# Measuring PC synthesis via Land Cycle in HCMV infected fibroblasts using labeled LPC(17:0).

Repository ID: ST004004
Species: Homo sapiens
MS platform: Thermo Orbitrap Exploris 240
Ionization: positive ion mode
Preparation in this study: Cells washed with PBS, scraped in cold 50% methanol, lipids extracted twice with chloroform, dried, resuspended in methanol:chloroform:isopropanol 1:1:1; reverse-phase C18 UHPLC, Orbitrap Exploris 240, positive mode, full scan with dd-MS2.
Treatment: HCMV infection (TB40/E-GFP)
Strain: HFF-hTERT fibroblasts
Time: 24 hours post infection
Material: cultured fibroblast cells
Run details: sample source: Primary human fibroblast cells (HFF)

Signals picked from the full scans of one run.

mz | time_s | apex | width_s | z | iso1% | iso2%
610.4098 | 724 | 6.9e4 | 21 | - | - | -
883.7135 | 724 | 6.3e4 | 6 | - | - | -
772.6960 | 724 | 5.4e4 | 3 | - | - | -
703.5844 | 724 | 5.3e4 | 12 | - | - | -
420.2461 | 724 | 5.2e4 | 13 | - | - | -
921.7291 | 725 | 5.5e5 | 7 | 1 | 59 | -
1034.9097 | 725 | 4.8e5 | 7 | 1 | 73 | 32
927.8101 | 725 | 4.4e5 | 8 | - | - | -
867.7395 | 725 | 3.1e5 | 7 | 1 | 54 | 22
763.5779 | 725 | 2.8e5 | 4 | - | - | -
812.7268 | 725 | 2.7e5 | 4 | 1 | 78 | -
784.6955 | 725 | 2.4e5 | 5 | 1 | 52 | -
1020.8941 | 725 | 2.0e5 | 7 | 1 | 89 | -
1335.1770 | 725 | 1.4e5 | 3 | - | - | -
929.8168 | 725 | 1.1e5 | 6 | 1 | 61 | -
730.6489 | 725 | 8.5e4 | 9 | - | - | -
770.6626 | 725 | 7.1e4 | 4 | - | - | -
713.6476 | 725 | 6.5e4 | 25 | - | - | -
971.7449 | 725 | 6.5e4 | 5 | - | - | -
953.8259 | 725 | 6.3e4 | 6 | - | - | -
720.4099 | 725 | 6.2e4 | 7 | - | - | -
941.7557 | 725 | 5.5e4 | 6 | - | - | -
992.8625 | 726 | 7.4e4 | 5 | 1 | 100 | -
782.5665 | 726 | 7.0e4 | 11 | - | - | -
917.7550 | 726 | 6.5e4 | 7 | - | - | -
974.8157 | 727 | 4.9e5 | 10 | 1 | 65 | -
955.7714 | 727 | 2.5e5 | 7 | 1 | 76 | 26
845.6980 | 727 | 1.7e5 | 6 | 1 | 62 | -
880.8311 | 727 | 1.2e5 | 5 | 1 | 86 | -
527.3194 | 727 | 8.0e4 | 7 | - | - | -
603.5343 | 727 | 6.8e4 | 12 | - | - | -
990.7328 | 727 | 6.4e4 | 7 | - | - | -
894.8469 | 727 | 4.7e5 | 5 | 1 | 66 | 16
866.8158 | 727 | 3.5e5 | 5 | 1 | 56 | -
1058.9098 | 727 | 2.3e5 | 9 | 1 | 70 | 30
912.7998 | 727 | 2.1e5 | 13 | - | - | -
551.5031 | 727 | 1.4e5 | 11 | 1 | 40 | -
979.7711 | 727 | 1.2e5 | 10 | 1 | 85 | -
607.4331 | 727 | 6.1e4 | 4 | - | - | -
484.1551 | 727 | 5.8e4 | 9 | - | - | -
955.8507 | 728 | 5.8e4 | 7 | - | - | -
713.5626 | 730 | 6.0e5 | 10 | 1 | 51 | -
893.7555 | 730 | 1.4e5 | 6 | - | - | -
706.6492 | 730 | 9.4e4 | 8 | - | - | -
467.2210 | 730 | 8.7e4 | 44 | - | - | -
704.6331 | 730 | 8.6e4 | 3 | - | - | -
766.5795 | 730 | 7.4e4 | 12 | - | - | -
702.3994 | 730 | 6.8e4 | 69 | - | - | -
415.2114 | 730 | 6.5e4 | 40 | - | - | -
587.4556 | 730 | 6.2e4 | 25 | - | - | -
734.6803 | 731 | 6.0e5 | 5 | 1 | 63 | 20
1372.1902 | 731 | 3.1e5 | 3 | 1 | 76 | -
685.5888 | 731 | 3.0e5 | 7 | 1 | 53 | -
675.6067 | 731 | 2.9e5 | 4 | 1 | 51 | -
906.8469 | 731 | 2.3e5 | 9 | - | - | -
774.7114 | 731 | 2.1e5 | 9 | 1 | 62 | -
764.7286 | 731 | 1.9e5 | 7 | 1 | 76 | -
748.6955 | 731 | 1.6e5 | 5 | - | - | -
749.6991 | 731 | 1.3e5 | 6 | - | - | -
962.8155 | 731 | 9.1e4 | 10 | 1 | 73 | -
1087.8662 | 731 | 7.9e4 | 4 | - | - | -
660.3525 | 731 | 7.2e4 | 13 | - | - | -
966.7533 | 731 | 5.5e4 | 4 | - | - | -
399.3663 | 731 | 5.4e4 | 21 | - | - | -
888.7999 | 731 | 6.5e5 | 10 | 1 | 57 | -
680.6333 | 731 | 5.2e5 | 5 | 1 | 50 | -
871.7136 | 731 | 3.5e5 | 5 | 1 | 53 | -
1367.2340 | 731 | 2.9e5 | 4 | 1 | 93 | -
923.7319 | 731 | 1.0e5 | 13 | - | - | -
931.8647 | 731 | 7.0e4 | 4 | - | - | -
429.0886 | 731 | 6.4e4 | 18 | - | - | -
335.2791 | 731 | 6.1e4 | 17 | - | - | -
892.8311 | 732 | 5.2e5 | 7 | 1 | 68 | -
1480.3254 | 732 | 2.5e5 | 4 | 1 | 106 | 55
1947.7605 | 732 | 1.7e5 | 3 | - | - | -
1310.1732 | 732 | 1.3e5 | 3 | 1 | 94 | -
489.4153 | 732 | 8.7e4 | 36 | - | - | -
1022.9068 | 732 | 6.9e4 | 11 | 1 | 72 | -
312.3261 | 732 | 6.7e4 | 16 | - | - | -
940.7177 | 732 | 6.1e4 | 7 | - | - | -
712.6960 | 733 | 6.2e5 | 5 | 1 | 61 | -
663.5472 | 733 | 4.2e5 | 5 | 1 | 52 | -
1891.7865 | 733 | 3.8e5 | 3 | 1 | 170 | -
880.8465 | 733 | 2.6e5 | 4 | 1 | 58 | -
938.8154 | 733 | 2.3e5 | 14 | 1 | 52 | -
1288.1324 | 733 | 2.2e5 | 3 | 1 | 124 | -
715.5599 | 733 | 1.8e5 | 4 | - | - | -
698.6803 | 733 | 1.5e5 | 3 | - | - | -
908.8784 | 733 | 1.3e5 | 3 | - | - | -
1310.2528 | 733 | 8.9e4 | 3 | - | - | -
467.1651 | 733 | 7.8e4 | 53 | - | - | -
472.2175 | 733 | 7.4e4 | 24 | - | - | -
656.6335 | 733 | 6.7e4 | 3 | - | - | -
684.6646 | 734 | 6.2e5 | 4 | 1 | 37 | -
1351.2966 | 734 | 5.1e5 | 4 | 1 | 104 | 48
1348.1898 | 734 | 5.0e5 | 3 | 1 | 93 | 34
1343.2341 | 734 | 4.3e5 | 4 | 1 | 111 | 49
788.7270 | 734 | 2.9e5 | 5 | 1 | 61 | -
1037.8494 | 734 | 1.3e5 | 5 | 1 | 100 | -
1337.2810 | 734 | 9.2e4 | 3 | - | - | -
431.2429 | 734 | 5.8e4 | 10 | - | - | -
209.2012 | 734 | 5.8e4 | 11 | - | - | -
760.6955 | 735 | 2.7e5 | 4 | - | - | -
739.5784 | 735 | 2.4e5 | 5 | 1 | 49 | -
1922.7573 | 735 | 2.0e5 | 3 | 1 | 131 | -
745.6600 | 735 | 1.3e5 | 6 | - | - | -
1506.3420 | 735 | 1.3e5 | 4 | - | - | -
891.8189 | 735 | 7.0e4 | 4 | - | - | -
1374.2046 | 736 | 1.8e5 | 4 | - | - | -
1276.1933 | 736 | 1.6e5 | 3 | 1 | 119 | -
1721.4681 | 736 | 1.5e5 | 3 | 1 | 132 | -
1084.9251 | 736 | 9.9e4 | 16 | - | - | -
578.5220 | 736 | 9.6e4 | 8 | - | - | -
405.2100 | 736 | 8.0e4 | 47 | - | - | -
1000.8312 | 736 | 3.6e5 | 7 | 1 | 69 | -
897.7290 | 736 | 3.5e5 | 8 | - | - | -
1369.2496 | 736 | 3.3e5 | 3 | 1 | 80 | -
898.7326 | 736 | 3.3e5 | 7 | - | - | -
1948.7717 | 736 | 2.6e5 | 5 | 1 | 153 | -
949.7424 | 737 | 1.5e5 | 7 | - | - | -
514.3947 | 737 | 8.6e4 | 31 | - | - | -
1034.9095 | 738 | 6.0e5 | 6 | 1 | 74 | -
906.8618 | 738 | 4.8e5 | 5 | 1 | 77 | -
682.6490 | 738 | 3.8e5 | 6 | - | - | -
259.2419 | 738 | 3.7e5 | 4 | - | - | -
273.2576 | 738 | 2.9e5 | 4 | - | - | -
215.1793 | 738 | 2.7e5 | 4 | - | - | -
577.5187 | 738 | 2.6e5 | 10 | - | - | -
313.2889 | 738 | 2.3e5 | 6 | - | - | -
1059.9127 | 738 | 2.0e5 | 5 | - | - | -
735.5591 | 738 | 2.0e5 | 4 | 1 | 73 | -
203.1794 | 738 | 1.9e5 | 6 | - | - | -
233.2262 | 738 | 1.7e5 | 5 | - | - | -
247.2420 | 738 | 1.6e5 | 3 | - | - | -
1064.8686 | 738 | 1.6e5 | 7 | - | - | -
386.3780 | 738 | 1.5e5 | 4 | - | - | -
299.2731 | 738 | 1.2e5 | 4 | - | - | -
410.3476 | 738 | 8.8e4 | 17 | - | - | -
646.4732 | 738 | 7.2e4 | 16 | - | - | -
976.8314 | 739 | 6.3e5 | 14 | - | - | -
651.6067 | 739 | 6.0e5 | 4 | 1 | 56 | -
1403.3280 | 739 | 5.8e5 | 4 | 1 | 110 | 51
750.7113 | 739 | 5.5e5 | 6 | 1 | 47 | -
1340.1634 | 739 | 4.8e5 | 6 | 1 | 124 | 65
1532.3563 | 739 | 4.4e5 | 6 | 1 | 84 | 49
243.2107 | 739 | 4.2e5 | 5 | - | - | -
963.9039 | 739 | 3.8e5 | 7 | - | - | -
758.5658 | 739 | 3.6e5 | 6 | 1 | 49 | -
257.2264 | 739 | 3.6e5 | 5 | 1 | 25 | -
287.2732 | 739 | 3.2e5 | 4 | - | - | -
955.7708 | 739 | 3.2e5 | 7 | 1 | 59 | -
1392.1761 | 739 | 2.4e5 | 4 | 1 | 123 | -
934.8939 | 739 | 2.4e5 | 6 | - | - | -
935.8974 | 739 | 2.3e5 | 5 | - | - | -
528.4105 | 739 | 2.2e5 | 16 | - | - | -
219.2107 | 739 | 2.2e5 | 2 | - | - | -
229.1949 | 739 | 2.1e5 | 4 | - | - | -
965.8349 | 739 | 1.9e5 | 3 | - | - | -
285.2575 | 739 | 1.9e5 | 3 | - | - | -
1361.2814 | 739 | 1.8e5 | 5 | 1 | 88 | -
724.6596 | 739 | 1.7e5 | 5 | - | - | -
560.4789 | 739 | 1.5e5 | 8 | - | - | -
217.1950 | 739 | 1.4e5 | 5 | - | - | -
964.8311 | 739 | 1.4e5 | 15 | - | - | -
341.2685 | 739 | 1.3e5 | 18 | - | - | -
1021.8974 | 739 | 1.2e5 | 6 | - | - | -
602.4471 | 739 | 1.2e5 | 53 | - | - | -
536.1651 | 739 | 1.2e5 | 23 | - | - | -
396.3319 | 739 | 1.0e5 | 11 | - | - | -
1020.8940 | 739 | 1.0e5 | 6 | - | - | -
1389.3118 | 739 | 9.9e4 | 3 | - | - | -
660.3527 | 739 | 7.9e4 | 11 | - | - | -
1357.2495 | 740 | 4.1e5 | 3 | 1 | 107 | 78
731.5472 | 740 | 2.5e5 | 7 | 1 | 54 | -
660.4888 | 740 | 1.9e5 | 16 | - | - | -
803.5460 | 740 | 1.6e5 | 6 | 1 | 71 | -
899.7350 | 740 | 1.5e5 | 5 | - | - | -
750.5573 | 740 | 1.4e5 | 8 | - | - | -
685.6162 | 740 | 1.4e5 | 11 | - | - | -
809.5627 | 740 | 1.2e5 | 4 | - | - | -
228.9652 | 740 | 1.1e5 | 10 | - | - | -
399.3661 | 740 | 8.4e4 | 18 | - | - | -
559.4934 | 740 | 7.4e4 | 8 | - | - | -
711.6042 | 740 | 6.3e5 | 4 | 1 | 41 | -
914.8152 | 740 | 5.9e5 | 7 | 1 | 62 | -
1307.2341 | 740 | 3.8e5 | 4 | 1 | 103 | 58
1063.8654 | 740 | 3.1e5 | 7 | - | - | -
1362.2060 | 740 | 2.7e5 | 3 | - | - | -
922.8777 | 740 | 2.4e5 | 6 | 1 | 71 | -
419.2620 | 740 | 2.0e5 | 12 | - | - | -
604.5379 | 740 | 1.6e5 | 8 | - | - | -
663.6080 | 740 | 1.4e5 | 5 | - | - | -
1331.2351 | 740 | 1.1e5 | 5 | - | - | -
728.6670 | 740 | 8.6e4 | 7 | - | - | -
1027.8506 | 740 | 8.5e4 | 8 | - | - | -
871.7574 | 740 | 8.5e4 | 15 | - | - | -
1312.1896 | 741 | 3.9e5 | 3 | 1 | 116 | 47
1346.2527 | 741 | 2.8e5 | 7 | 1 | 78 | -
1558.3733 | 741 | 2.3e5 | 4 | 1 | 81 | 55
1401.2240 | 741 | 1.9e5 | 3 | - | - | -
1061.9288 | 741 | 1.7e5 | 11 | - | - | -
531.4622 | 741 | 9.5e4 | 13 | - | - | -
1345.2505 | 742 | 1.9e5 | 5 | - | - | -
988.8315 | 742 | 9.8e4 | 4 | - | - | -
631.4817 | 742 | 6.6e4 | 11 | - | - | -
931.7705 | 743 | 5.8e5 | 6 | 1 | 68 | 19
996.8939 | 743 | 3.2e5 | 8 | 1 | 52 | -
656.6335 | 743 | 2.9e5 | 5 | 1 | 60 | -
814.7427 | 743 | 2.8e5 | 4 | - | - | -
765.5934 | 743 | 2.8e5 | 4 | 1 | 53 | -
815.7460 | 743 | 2.4e5 | 3 | - | - | -
603.5342 | 743 | 2.4e5 | 10 | - | - | -
1350.2053 | 743 | 2.1e5 | 6 | 1 | 116 | 47
947.7456 | 743 | 1.2e5 | 4 | 1 | 72 | -
906.7895 | 743 | 1.1e5 | 4 | - | - | -
1008.8939 | 743 | 7.3e4 | 9 | - | - | -
470.3686 | 743 | 6.9e4 | 22 | - | - | -
1007.8025 | 743 | 5.5e4 | 14 | - | - | -
493.2581 | 743 | 5.2e4 | 6 | - | - | -
923.7447 | 744 | 6.6e5 | 6 | 1 | 58 | 16
929.8260 | 744 | 5.7e5 | 7 | - | - | -
740.7276 | 744 | 4.1e5 | 4 | 1 | 60 | -
977.8347 | 744 | 3.6e5 | 15 | - | - | -
869.7552 | 744 | 2.9e5 | 6 | 1 | 60 | -
786.7109 | 744 | 2.8e5 | 4 | 1 | 65 | -
968.8624 | 744 | 2.1e5 | 7 | - | - | -
1060.9250 | 744 | 2.0e5 | 7 | - | - | -
975.7586 | 744 | 1.5e5 | 8 | 1 | 59 | -
802.7429 | 744 | 1.4e5 | 4 | 1 | 73 | -
856.7738 | 744 | 1.3e5 | 4 | - | - | -
906.8462 | 744 | 1.3e5 | 7 | 1 | 87 | -
1086.9413 | 744 | 1.3e5 | 10 | - | - | -
677.6221 | 744 | 1.2e5 | 7 | - | - | -
1334.2537 | 744 | 1.2e5 | 6 | 1 | 63 | -
919.7710 | 744 | 1.0e5 | 5 | - | - | -
1026.8466 | 744 | 1.0e5 | 11 | - | - | -
489.4152 | 744 | 1.0e5 | 16 | - | - | -
1301.1939 | 744 | 9.2e4 | 5 | - | - | -
677.5624 | 744 | 8.6e4 | 7 | - | - | -
726.7118 | 744 | 7.2e4 | 8 | - | - | -
1002.8471 | 745 | 2.7e5 | 11 | 1 | 88 | -
1339.2083 | 745 | 2.5e5 | 7 | - | - | -
835.2381 | 745 | 5.3e4 | 7 | - | - | -
383.3672 | 745 | 1.9e5 | 9 | - | - | -
757.5629 | 745 | 7.3e4 | 3 | - | - | -
878.7275 | 745 | 5.7e4 | 11 | - | - | -
1376.2211 | 746 | 6.1e5 | 3 | 1 | 95 | 54
1371.2653 | 746 | 4.6e5 | 3 | 1 | 76 | 55
957.7870 | 746 | 4.2e5 | 7 | 1 | 59 | 26
721.6594 | 746 | 2.6e5 | 5 | - | - | -
1022.9096 | 746 | 2.2e5 | 7 | 1 | 86 | -
767.5912 | 746 | 1.8e5 | 6 | 1 | 58 | -
649.5891 | 746 | 1.3e5 | 4 | - | - | -
994.8783 | 746 | 1.2e5 | 6 | 1 | 91 | -
1089.8811 | 746 | 1.1e5 | 4 | 1 | 95 | -
784.5823 | 746 | 9.2e4 | 3 | - | - | -
700.2522 | 746 | 6.0e4 | 11 | - | - | -
1338.2056 | 747 | 2.1e5 | 7 | - | - | -
777.7302 | 747 | 1.4e5 | 8 | - | - | -
1340.2121 | 747 | 1.4e5 | 7 | - | - | -
1364.2209 | 747 | 1.3e5 | 5 | 1 | 129 | -
708.6647 | 747 | 1.1e5 | 5 | - | - | -
1333.2479 | 747 | 1.0e5 | 11 | - | - | -
441.2977 | 747 | 5.7e4 | 19 | - | - | -
940.8315 | 748 | 3.6e5 | 9 | 1 | 67 | -
882.7888 | 748 | 2.3e5 | 8 | 1 | 77 | -
908.8043 | 748 | 2.0e5 | 8 | 1 | 73 | -
966.8834 | 748 | 1.9e5 | 5 | 1 | 50 | -
429.1455 | 748 | 8.1e4 | 187 | - | - | -
1025.9290 | 749 | 1.4e5 | 6 | - | - | -
992.8994 | 749 | 1.1e5 | 8 | 1 | 73 | -
907.2579 | 749 | 8.2e4 | 7 | 1 | 89 | -
895.7714 | 749 | 3.1e5 | 7 | - | - | -
968.7688 | 749 | 1.6e5 | 15 | 1 | 54 | -
1052.8628 | 749 | 1.5e5 | 12 | 1 | 55 | -
1796.4836 | 749 | 1.4e5 | 3 | 1 | 115 | 78
1048.9254 | 749 | 8.4e4 | 11 | - | - | -
911.7450 | 749 | 8.2e4 | 4 | - | - | -
913.7606 | 749 | 7.3e4 | 7 | 1 | 74 | -
945.7869 | 749 | 6.8e4 | 9 | - | - | -
1353.2239 | 749 | 6.0e4 | 6 | - | - | -
675.6044 | 750 | 5.3e5 | 4 | 1 | 45 | 11
1062.9412 | 750 | 2.5e5 | 10 | - | - | -
754.7430 | 750 | 2.0e5 | 4 | 1 | 60 | -
670.6495 | 750 | 1.6e5 | 4 | 1 | 51 | -
371.3671 | 750 | 1.2e5 | 4 | - | - | -
901.7242 | 750 | 1.1e5 | 72 | - | - | -
990.8472 | 750 | 9.6e4 | 10 | 1 | 70 | -
691.5783 | 750 | 7.1e4 | 3 | - | - | -
797.6909 | 750 | 5.2e4 | 3 | - | - | -
854.7736 | 751 | 4.9e5 | 5 | 1 | 57 | 18
775.6354 | 751 | 3.5e5 | 5 | 1 | 66 | 14
791.6093 | 751 | 1.1e5 | 3 | - | - | -
1028.8627 | 751 | 9.9e4 | 13 | - | - | -
906.2577 | 751 | 6.4e4 | 16 | - | - | -
841.7615 | 751 | 6.0e4 | 3 | - | - | -
703.5781 | 752 | 1.4e5 | 7 | 1 | 64 | -
840.7587 | 752 | 6.6e4 | 3 | - | - | -
685.4350 | 752 | 5.9e4 | 13 | - | - | -
574.3163 | 752 | 5.8e4 | 8 | - | - | -
922.8782 | 753 | 4.3e5 | 5 | 1 | 63 | 23
894.8468 | 753 | 3.3e5 | 5 | 1 | 51 | -
908.8625 | 753 | 1.6e5 | 5 | 1 | 61 | -
873.7297 | 753 | 1.3e5 | 5 | 1 | 80 | -
983.8026 | 753 | 1.3e5 | 10 | - | - | -
277.1797 | 753 | 5.6e4 | 15 | - | - | -
933.7865 | 754 | 5.6e5 | 13 | 1 | 69 | 25
978.8472 | 754 | 5.3e5 | 12 | 1 | 70 | -
998.9097 | 754 | 3.0e5 | 12 | 1 | 75 | -
1063.9445 | 754 | 2.0e5 | 10 | 1 | 45 | -
1390.2372 | 754 | 1.4e5 | 3 | 1 | 83 | -
949.7610 | 754 | 1.3e5 | 12 | 1 | 62 | -
973.7241 | 754 | 6.7e4 | 14 | - | - | -
1049.9286 | 754 | 5.9e4 | 9 | - | - | -
728.6667 | 754 | 5.9e4 | 9 | - | - | -
810.5982 | 754 | 5.3e4 | 7 | - | - | -
762.7113 | 755 | 6.3e5 | 5 | 1 | 53 | 13
916.8312 | 755 | 4.8e5 | 13 | 1 | 58 | -
1428.2519 | 755 | 2.4e5 | 4 | 1 | 95 | -
776.7270 | 755 | 2.3e5 | 5 | - | - | -
747.6749 | 755 | 2.2e5 | 5 | 1 | 56 | -
1424.2995 | 755 | 2.1e5 | 3 | 1 | 52 | -
802.7427 | 755 | 1.8e5 | 6 | 1 | 56 | -
1317.1153 | 755 | 1.3e5 | 25 | - | - | -
703.6381 | 755 | 1.2e5 | 4 | - | - | -
921.7867 | 755 | 1.1e5 | 11 | 1 | 65 | -
793.6069 | 755 | 1.0e5 | 3 | 1 | 45 | -
860.8053 | 755 | 5.6e4 | 5 | - | - | -
910.8202 | 756 | 1.2e5 | 7 | 1 | 80 | -
258.2701 | 756 | 9.1e4 | 13 | - | - | -
904.7429 | 756 | 8.5e4 | 18 | - | - | -
934.8206 | 756 | 7.0e4 | 9 | - | - | -
288.9219 | 756 | 6.0e4 | 67 | - | - | -
587.4560 | 756 | 5.2e4 | 5 | - | - | -
966.8472 | 757 | 1.8e5 | 10 | 1 | 75 | -
579.5344 | 757 | 1.3e5 | 8 | 1 | 37 | -
577.5188 | 757 | 1.2e5 | 6 | - | - | -
951.7585 | 757 | 1.0e5 | 5 | - | - | -
1029.8661 | 757 | 8.3e4 | 12 | - | - | -
899.7450 | 758 | 5.2e5 | 6 | 1 | 63 | 18
1318.1189 | 758 | 1.1e5 | 21 | - | - | -
1050.9410 | 758 | 6.8e4 | 21 | - | - | -
605.5501 | 759 | 8.9e4 | 11 | - | - | -
429.0887 | 759 | 5.9e4 | 34 | - | - | -
1038.9411 | 759 | 5.6e5 | 11 | 1 | 86 | 30
713.6200 | 759 | 1.9e5 | 5 | 1 | 52 | -
792.7588 | 759 | 1.8e5 | 5 | 1 | 68 | -
221.1172 | 759 | 8.4e4 | 224 | - | - | -
959.8026 | 760 | 3.3e5 | 11 | 1 | 68 | 23
708.6646 | 760 | 2.1e5 | 5 | 1 | 59 | -
1024.9255 | 760 | 1.5e5 | 11 | - | - | -
996.8937 | 760 | 1.1e5 | 8 | 1 | 98 | -
490.3163 | 760 | 5.6e4 | 10 | - | - | -
462.2657 | 760 | 5.4e4 | 10 | - | - | -
975.7766 | 760 | 5.3e4 | 7 | 1 | 90 | -
830.7738 | 762 | 6.2e5 | 7 | 1 | 60 | 22
751.6354 | 762 | 4.9e5 | 7 | 1 | 58 | 14
944.2671 | 762 | 1.1e5 | 4 | - | - | -
1040.8415 | 762 | 9.8e4 | 3 | 1 | 92 | -
788.7272 | 762 | 9.4e4 | 7 | - | - | -
1871.5022 | 762 | 8.9e4 | 4 | 1 | 101 | -
603.5345 | 762 | 8.9e4 | 7 | - | - | -
1869.5032 | 762 | 8.6e4 | 3 | - | - | -
816.7586 | 762 | 8.6e4 | 5 | - | - | -
617.4662 | 762 | 6.5e4 | 30 | - | - | -
712.6959 | 763 | 6.1e5 | 4 | 1 | 54 | 16
691.5783 | 763 | 6.0e5 | 5 | 1 | 44 | -
1306.2392 | 763 | 5.7e5 | 3 | 1 | 104 | 47
1980.8358 | 763 | 4.8e5 | 3 | 1 | 161 | -
1407.3588 | 763 | 4.3e5 | 4 | 1 | 104 | 56
1562.4032 | 763 | 2.9e5 | 3 | 1 | 88 | 60
1976.8842 | 763 | 2.8e5 | 3 | - | - | -
908.8776 | 763 | 2.3e5 | 3 | 1 | 71 | -
697.6586 | 763 | 2.2e5 | 3 | - | - | -
1344.1951 | 763 | 2.1e5 | 4 | 1 | 112 | 55
1001.9286 | 763 | 1.7e5 | 16 | - | - | -
726.7115 | 763 | 1.7e5 | 4 | 1 | 53 | -
936.9095 | 763 | 1.5e5 | 3 | 1 | 61 | -
743.5916 | 763 | 1.2e5 | 4 | 1 | 52 | -
1393.3435 | 763 | 1.1e5 | 3 | - | - | -
1319.1275 | 763 | 1.0e5 | 20 | 1 | 65 | -
1404.2533 | 763 | 1.0e5 | 4 | 1 | 130 | -
767.6094 | 763 | 9.7e4 | 7 | - | - | -
699.2545 | 763 | 9.6e4 | 27 | - | - | -
660.6137 | 763 | 9.5e4 | 230 | - | - | -
945.7667 | 763 | 8.8e4 | 3 | - | - | -
243.2106 | 763 | 8.5e4 | 6 | - | - | -
257.2264 | 763 | 5.6e4 | 7 | - | - | -
454.2281 | 763 | 5.4e4 | 19 | - | - | -
722.5265 | 763 | 5.2e4 | 7 | - | - | -
1004.8626 | 763 | 3.5e5 | 11 | 1 | 89 | -
925.7604 | 763 | 3.4e5 | 7 | 1 | 70 | 22
1065.8816 | 763 | 1.7e5 | 5 | 1 | 94 | -
1088.9568 | 763 | 1.1e5 | 12 | - | - | -
992.8626 | 763 | 1.0e5 | 10 | 1 | 83 | -
834.7898 | 763 | 9.3e4 | 6 | - | - | -
1031.8817 | 763 | 8.9e4 | 13 | - | - | -
625.2358 | 763 | 7.7e4 | 38 | - | - | -
529.4140 | 763 | 5.7e4 | 17 | - | - | -
1349.2811 | 764 | 4.7e5 | 4 | 1 | 89 | 54
